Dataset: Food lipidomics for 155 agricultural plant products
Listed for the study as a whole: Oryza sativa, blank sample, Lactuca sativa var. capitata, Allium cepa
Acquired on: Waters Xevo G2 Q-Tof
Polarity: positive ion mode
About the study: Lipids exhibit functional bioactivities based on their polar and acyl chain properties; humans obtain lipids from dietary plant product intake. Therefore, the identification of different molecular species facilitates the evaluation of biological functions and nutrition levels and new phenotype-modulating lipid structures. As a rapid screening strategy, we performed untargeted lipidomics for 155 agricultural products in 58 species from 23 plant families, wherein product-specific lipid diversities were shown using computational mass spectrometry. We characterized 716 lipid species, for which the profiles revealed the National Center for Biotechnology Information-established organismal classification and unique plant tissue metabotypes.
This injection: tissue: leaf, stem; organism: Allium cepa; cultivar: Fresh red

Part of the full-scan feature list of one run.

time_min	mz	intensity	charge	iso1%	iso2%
3.27	690.512	5.0e2	-	-	-
3.27	378.763	4.5e2	-	-	-
3.27	308.753	3.3e2	-	-	-
3.27	824.576	2.7e2	-	-	-
3.27	142.028	2.6e2	-	-	-
3.28	833.530	1.4e3	1	68	-
3.28	147.933	1.2e3	-	-	-
3.28	279.164	8.4e2	-	-	-
3.28	834.546	7.9e2	-	-	-
3.28	118.087	6.3e2	-	-	-
3.28	379.263	3.8e2	-	-	-
3.29	850.576	1.3e3	-	-	-
3.29	389.136	1.2e3	-	-	-
3.29	800.568	9.0e2	-	-	-
3.29	592.452	6.4e2	-	-	-
3.29	848.538	4.3e2	-	-	-
3.29	752.537	3.6e2	-	-	-
3.30	760.488	5.5e2	-	-	-
3.30	337.275	4.4e2	-	-	-
3.30	615.489	4.0e2	-	-	-
3.30	599.414	4.0e2	-	-	-
3.30	335.260	4.0e2	-	-	-
3.30	852.570	2.9e2	-	-	-
3.30	792.510	2.6e2	-	-	-
3.30	595.471	1.4e3	-	-	-
3.30	762.486	6.1e2	-	-	-
3.30	688.481	5.2e2	-	-	-
3.30	825.588	4.1e2	-	-	-
3.30	730.493	3.6e2	-	-	-
3.30	606.484	2.8e2	-	-	-
3.31	761.493	1.1e3	-	-	-
3.31	774.558	1.0e3	-	-	-
3.31	188.958	8.8e2	-	-	-
3.31	786.522	6.0e2	-	-	-
3.31	797.538	5.3e2	-	-	-
3.31	207.164	4.4e2	-	-	-
3.31	817.543	4.3e2	-	-	-
3.31	991.541	4.2e2	-	-	-
3.31	409.383	3.4e2	-	-	-
3.32	667.538	4.6e2	-	-	-
3.32	794.540	4.1e2	-	-	-
3.33	773.555	1.3e3	-	-	-
3.33	605.470	5.2e2	-	-	-
3.33	789.462	3.3e2	-	-	-
3.34	334.269	1.1e3	-	-	-
3.34	664.492	8.9e2	-	-	-
3.34	851.600	8.5e2	-	-	-
3.34	826.569	4.3e2	-	-	-
3.34	404.775	1.5e3	2	65	-
3.34	170.131	8.2e2	-	-	-
3.34	665.493	6.8e2	-	-	-
3.34	666.521	5.5e2	-	-	-
3.37	790.561	1.5e3	-	-	-
3.37	279.161	9.3e2	-	-	-
3.37	809.565	7.8e2	-	-	-
3.37	714.503	7.3e2	-	-	-
3.37	824.560	5.8e2	-	-	-
3.37	759.500	4.9e2	-	-	-
3.37	615.496	4.1e2	-	-	-
3.40	599.427	1.5e3	-	-	-
3.40	758.564	5.6e2	-	-	-
3.44	145.101	1.0e3	-	-	-
3.44	147.118	6.5e2	-	-	-
3.44	190.957	4.8e2	-	-	-
3.46	615.423	9.2e2	-	-	-
3.46	413.804	5.1e2	-	-	-
3.49	392.774	1.4e3	-	-	-
3.49	597.477	1.1e3	-	-	-
3.49	642.524	9.4e2	-	-	-
3.56	832.552	6.5e2	-	-	-
3.63	919.556	1.0e3	-	-	-
3.63	391.278	1.0e3	-	-	-
3.67	716.523	1.4e3	-	-	-
3.67	848.571	1.2e3	-	-	-
3.67	798.548	7.9e2	-	-	-
3.74	1464.001	1.3e3	-	-	-
3.81	1516.030	1.3e3	-	-	-
3.81	1519.031	1.0e3	-	-	-
3.81	190.954	4.0e2	-	-	-
3.85	1576.064	3.2e2	-	-	-
3.92	809.543	7.3e2	-	-	-
3.92	827.579	4.0e2	-	-	-
3.96	1500.046	7.2e2	-	-	-
3.96	1508.095	7.0e2	-	-	-
3.99	1527.114	1.0e3	-	-	-
3.99	864.573	9.5e2	-	-	-
3.99	1521.085	6.6e2	-	-	-
3.99	781.862	5.7e2	-	-	-
4.07	713.506	1.3e3	-	-	-
4.14	574.490	1.6e3	-	-	-
4.14	763.582	8.8e2	-	-	-
4.14	1529.116	7.8e2	-	-	-
4.14	1567.099	5.0e2	-	-	-
4.17	184.072	1.3e3	-	-	-
4.21	905.492	7.0e2	-	-	-
4.24	1447.067	1.3e3	-	-	-
4.24	995.594	3.6e2	-	-	-
4.28	689.505	1.1e3	-	-	-
4.28	785.414	1.1e3	-	-	-
4.28	907.504	2.6e2	-	-	-
4.32	758.354	1.1e3	-	-	-
4.32	806.563	7.6e2	-	-	-
4.35	925.530	9.2e2	1	61	-
4.35	826.595	8.5e2	-	-	-
4.35	868.655	6.1e2	-	-	-
4.35	976.567	5.4e2	-	-	-
4.35	1486.075	5.1e2	-	-	-
4.35	764.542	4.2e2	-	-	-
4.35	149.026	3.5e2	-	-	-
4.42	454.463	1.2e3	-	-	-
4.45	453.461	8.1e2	-	-	-
4.49	905.577	1.5e3	-	-	-
4.49	646.537	1.2e3	1	40	-
4.49	868.626	3.9e2	-	-	-
4.53	601.523	9.8e2	-	-	-
4.53	993.634	7.0e2	-	-	-
4.53	836.612	5.7e2	-	-	-
4.56	748.588	1.5e3	-	-	-
4.56	919.558	1.3e3	-	-	-
4.56	947.585	8.9e2	-	-	-
4.56	818.628	8.1e2	-	-	-
4.56	840.650	6.9e2	-	-	-
4.56	787.425	3.7e2	-	-	-
4.59	948.601	9.0e2	-	-	-
4.59	947.604	7.2e2	-	-	-
4.62	808.580	1.5e3	1	51	-
4.62	988.680	1.3e3	-	-	-
4.62	188.956	7.3e2	-	-	-
4.62	977.604	4.7e2	-	-	-
4.62	714.518	4.6e2	-	-	-
4.62	673.488	2.6e2	-	-	-
4.65	764.613	1.1e3	-	-	-
4.65	779.544	9.6e2	-	-	-
4.68	815.629	1.3e3	-	-	-
4.68	1007.643	1.3e3	-	-	-
4.68	765.620	9.9e2	-	-	-
4.68	961.603	5.9e2	-	-	-
4.68	1006.623	3.5e2	-	-	-
4.71	888.537	9.4e2	-	-	-
4.71	714.486	5.0e2	-	-	-
4.71	717.515	3.3e2	-	-	-
4.75	431.461	7.9e2	1	41	-
4.75	477.462	5.2e2	-	-	-
4.75	452.480	4.7e2	-	-	-
4.75	512.537	3.9e2	-	-	-
4.75	279.161	3.6e2	-	-	-
4.78	886.559	1.5e3	-	-	-
4.78	715.450	4.4e2	-	-	-
4.82	815.615	1.5e3	-	-	-
4.82	748.624	7.9e2	-	-	-
4.82	170.127	7.2e2	-	-	-
4.82	597.529	6.6e2	-	-	-
4.82	792.549	4.0e2	-	-	-
4.82	715.507	3.6e2	-	-	-
4.85	919.547	1.4e3	-	-	-
4.85	1144.550	6.9e2	-	-	-
4.85	149.023	6.1e2	-	-	-
4.85	690.527	3.7e2	-	-	-
4.89	750.618	7.4e2	-	-	-
4.89	429.367	5.3e2	-	-	-
4.92	903.550	1.0e3	-	-	-
4.92	585.526	4.8e2	-	-	-
4.92	481.461	4.4e2	-	-	-
4.92	567.417	4.1e2	-	-	-
4.96	690.493	6.0e2	-	-	-
4.96	392.289	2.7e2	-	-	-
4.99	622.538	1.3e3	-	-	-
4.99	170.130	6.5e2	-	-	-
4.99	623.553	4.2e2	-	-	-
4.99	279.157	3.0e2	-	-	-
5.01	688.485	5.4e2	-	-	-
5.03	616.555	9.5e2	-	-	-
5.03	842.594	7.2e2	1	57	-
5.03	714.498	7.1e2	-	-	-
5.03	903.568	6.9e2	-	-	-
5.07	800.651	1.0e3	-	-	-
5.07	653.595	3.9e2	-	-	-
5.10	190.958	7.6e2	-	-	-
5.10	926.528	6.0e2	-	-	-
5.10	601.508	3.8e2	-	-	-
5.13	793.653	1.2e3	-	-	-
5.13	816.603	1.1e3	-	-	-
5.13	691.514	4.0e2	-	-	-
5.16	798.578	7.8e2	-	-	-
5.16	840.638	6.3e2	-	-	-
5.22	893.241	1.3e3	-	-	-
5.22	895.156	1.3e3	-	-	-
5.22	616.235	3.9e2	-	-	-
5.23	893.917	1.6e3	-	-	-
5.23	897.416	5.4e2	-	-	-
5.23	895.033	5.0e2	-	-	-
5.23	1451.062	3.2e2	-	-	-
5.23	619.541	3.2e2	-	-	-
5.25	896.880	7.1e2	-	-	-
5.26	662.575	1.3e3	1	43	-
5.26	495.475	1.3e3	1	27	-
5.26	894.780	9.6e2	-	-	-
5.26	615.240	8.5e2	-	-	-
5.26	676.592	6.8e2	-	-	-
5.26	981.514	5.2e2	-	-	-
5.26	893.134	4.5e2	-	-	-
5.26	936.535	3.5e2	-	-	-
5.28	799.600	1.3e3	-	-	-
5.28	1522.084	6.8e2	1	99	-
5.28	776.654	6.2e2	-	-	-
5.28	165.091	5.5e2	-	-	-
5.28	916.545	5.5e2	-	-	-
5.28	863.618	4.4e2	-	-	-
5.30	787.600	1.6e3	-	-	-
5.30	624.554	1.5e3	-	-	-
5.30	915.522	6.1e2	-	-	-
5.30	1018.737	4.7e2	-	-	-
5.30	555.450	2.9e2	-	-	-
5.33	467.479	1.5e3	-	-	-
5.33	787.611	1.5e3	-	-	-
5.33	757.554	9.5e2	-	-	-
5.33	785.589	7.6e2	-	-	-
5.33	569.443	5.6e2	-	-	-
5.34	580.546	1.5e3	-	-	-
5.34	854.671	1.1e3	-	-	-
5.34	690.496	6.1e2	-	-	-
5.34	842.599	5.9e2	-	-	-
5.34	963.610	4.8e2	-	-	-
5.34	761.597	3.7e2	-	-	-
5.34	383.331	3.0e2	-	-	-
5.34	778.534	2.7e2	-	-	-
5.36	501.429	1.5e3	-	-	-
5.36	780.559	1.2e3	-	-	-
5.36	875.556	9.8e2	-	-	-
5.36	782.647	6.8e2	-	-	-
5.36	167.035	5.1e2	-	-	-
5.36	493.496	4.6e2	-	-	-
5.36	449.476	4.1e2	-	-	-
5.38	595.533	1.6e3	-	-	-
5.38	391.281	1.2e3	-	-	-
5.38	891.556	1.2e3	-	-	-
5.38	149.933	6.6e2	-	-	-
5.38	392.276	2.5e2	-	-	-
5.40	875.537	1.5e3	-	-	-
5.40	578.520	1.3e3	-	-	-
5.40	748.613	1.2e3	-	-	-
5.40	780.551	1.1e3	-	-	-
5.40	188.955	9.0e2	-	-	-
5.40	825.685	5.5e2	-	-	-
5.43	756.552	1.6e3	-	-	-
5.43	669.624	1.2e3	-	-	-
5.43	532.447	1.1e3	-	-	-
5.43	1022.677	9.2e2	-	-	-
5.45	659.610	1.6e3	-	-	-
5.45	858.626	1.5e3	-	-	-
5.45	551.425	1.4e3	-	-	-
5.45	785.573	8.1e2	-	-	-
5.45	241.197	4.7e2	-	-	-
5.45	809.662	3.5e2	-	-	-
5.45	781.534	3.3e2	-	-	-
5.45	597.467	3.2e2	-	-	-
5.49	873.590	1.4e3	1	41	-
5.49	870.622	1.1e3	-	-	-
5.49	1020.797	7.2e2	-	-	-
5.49	860.711	5.5e2	-	-	-
5.49	761.578	4.9e2	-	-	-
5.49	903.563	4.0e2	-	-	-
5.52	786.602	1.5e3	-	-	-
5.52	817.640	8.5e2	-	-	-
5.52	803.649	8.2e2	-	-	-
5.52	781.560	7.2e2	-	-	-
5.52	1035.774	5.1e2	-	-	-
5.55	951.606	1.1e3	-	-	-
5.55	1024.759	1.0e3	-	-	-
5.55	575.520	5.0e2	-	-	-
5.55	862.636	4.8e2	-	-	-
5.55	679.597	3.2e2	-	-	-
5.58	147.930	1.0e3	-	-	-
5.58	632.561	6.1e2	-	-	-
5.58	887.590	4.9e2	-	-	-
5.60	909.509	4.9e2	-	-	-
5.60	908.506	3.4e2	-	-	-
5.60	118.086	2.6e2	-	-	-
5.62	671.635	1.4e3	-	-	-
5.62	594.604	9.3e2	-	-	-
5.62	604.543	5.8e2	-	-	-
5.64	997.781	9.9e2	-	-	-
5.64	859.613	8.2e2	-	-	-
5.64	757.570	6.0e2	-	-	-
5.64	788.599	3.4e2	-	-	-
5.64	833.614	3.2e2	-	-	-
5.66	1575.171	9.5e2	-	-	-
5.66	860.626	7.7e2	-	-	-
5.66	380.425	6.4e2	-	-	-
5.66	714.509	6.3e2	-	-	-
5.68	704.613	1.5e3	-	-	-
5.68	995.781	1.5e3	-	-	-
5.68	554.446	1.4e3	-	-	-
5.68	858.621	1.1e3	-	-	-
5.68	740.693	9.6e2	-	-	-
5.68	917.581	7.3e2	-	-	-
5.68	171.151	3.6e2	-	-	-
5.68	896.672	2.5e2	-	-	-
5.70	830.631	4.1e2	-	-	-
5.70	861.651	4.0e2	-	-	-
5.70	691.516	3.6e2	-	-	-
5.71	644.584	1.4e3	1	65	-
5.71	535.423	6.2e2	-	-	-
5.71	787.608	6.2e2	-	-	-
5.71	874.574	6.1e2	-	-	-
5.71	188.961	5.4e2	-	-	-
5.71	365.322	4.6e2	-	-	-
5.71	875.641	3.7e2	-	-	-
5.71	907.494	3.3e2	-	-	-
5.73	1004.773	1.2e3	1	49	-
5.73	799.623	5.2e2	-	-	-
5.73	569.426	4.9e2	-	-	-
5.73	134.059	3.9e2	-	-	-
5.75	894.700	1.3e3	-	-	-
5.75	383.326	1.3e3	-	-	-
5.75	1046.776	9.3e2	-	-	-
5.75	190.952	5.7e2	-	-	-
5.75	875.711	5.6e2	-	-	-
5.75	857.664	3.6e2	-	-	-
5.75	621.564	3.1e2	-	-	-
5.77	147.931	8.5e2	-	-	-
5.77	837.621	4.1e2	-	-	-
5.79	895.533	1.0e3	1	41	-
5.79	892.535	7.0e2	-	-	-
5.79	854.647	6.7e2	-	-	-
5.79	785.656	6.5e2	-	-	-
5.79	614.575	6.0e2	-	-	-
5.79	885.579	4.8e2	-	-	-
5.79	836.614	4.2e2	-	-	-
5.80	560.461	1.4e3	-	-	-
5.80	895.548	1.1e3	-	-	-
5.80	782.654	5.3e2	-	-	-
5.80	989.631	5.2e2	-	-	-
5.80	171.148	3.9e2	-	-	-
5.80	834.718	3.2e2	-	-	-
5.80	871.678	3.0e2	-	-	-
5.80	1047.764	2.5e2	-	-	-
5.83	1057.727	1.2e3	-	-	-
5.83	959.637	1.0e3	-	-	-
5.83	756.532	7.3e2	-	-	-
5.83	960.611	6.6e2	-	-	-
5.83	874.591	5.9e2	-	-	-
5.83	757.558	5.8e2	-	-	-
5.83	845.598	4.9e2	-	-	-
5.83	712.502	4.9e2	-	-	-
5.85	783.574	1.4e3	-	-	-
5.85	954.748	1.0e3	-	-	-
5.85	760.582	8.8e2	-	-	-
5.85	787.627	6.5e2	-	-	-
5.85	871.704	5.4e2	-	-	-
5.85	616.572	5.1e2	-	-	-
5.85	915.524	3.0e2	-	-	-
5.87	901.533	1.6e3	-	-	-
5.87	869.693	1.3e3	-	-	-
5.87	391.273	8.1e2	-	-	-
5.87	861.565	7.8e2	-	-	-
5.87	892.546	5.6e2	-	-	-
5.87	792.555	4.3e2	-	-	-
5.91	597.484	1.6e3	-	-	-
5.91	551.419	1.0e3	-	-	-
5.91	844.612	9.9e2	-	-	-
5.91	845.673	6.4e2	-	-	-
5.91	870.665	6.2e2	-	-	-
5.91	167.033	3.2e2	-	-	-
5.94	397.381	1.2e3	-	-	-
5.94	869.565	9.5e2	-	-	-
5.94	688.497	5.0e2	-	-	-
5.94	537.523	4.0e2	-	-	-
5.94	697.477	3.5e2	-	-	-
5.97	576.493	1.5e3	-	-	-
5.97	585.485	1.0e3	-	-	-
5.97	878.501	6.7e2	-	-	-
5.97	688.635	5.9e2	-	-	-
5.97	823.654	4.8e2	-	-	-
6.01	850.629	1.2e3	-	-	-
6.01	766.629	9.9e2	-	-	-
6.01	149.929	8.9e2	-	-	-
6.01	840.642	8.9e2	-	-	-
6.01	551.427	8.2e2	-	-	-
6.01	749.612	8.0e2	-	-	-
6.04	884.725	6.6e2	-	-	-
6.04	631.559	3.5e2	-	-	-
6.06	870.561	1.5e3	-	-	-
6.06	1028.790	9.6e2	-	-	-
6.06	784.562	4.9e2	-	-	-
6.06	781.564	4.0e2	-	-	-
6.09	631.600	1.3e3	-	-	-
6.09	1162.530	5.8e2	-	-	-
6.09	594.282	4.5e2	-	-	-
6.12	787.595	6.5e2	-	-	-
6.12	694.660	5.9e2	-	-	-
6.12	823.619	5.3e2	-	-	-
6.12	217.194	3.4e2	-	-	-
6.16	165.127	9.2e2	-	-	-
6.16	618.550	5.0e2	-	-	-
6.16	792.540	4.5e2	-	-	-
6.16	712.490	3.9e2	-	-	-
6.19	782.573	1.6e3	-	-	-
6.19	784.643	9.2e2	-	-	-
6.19	688.483	6.3e2	-	-	-
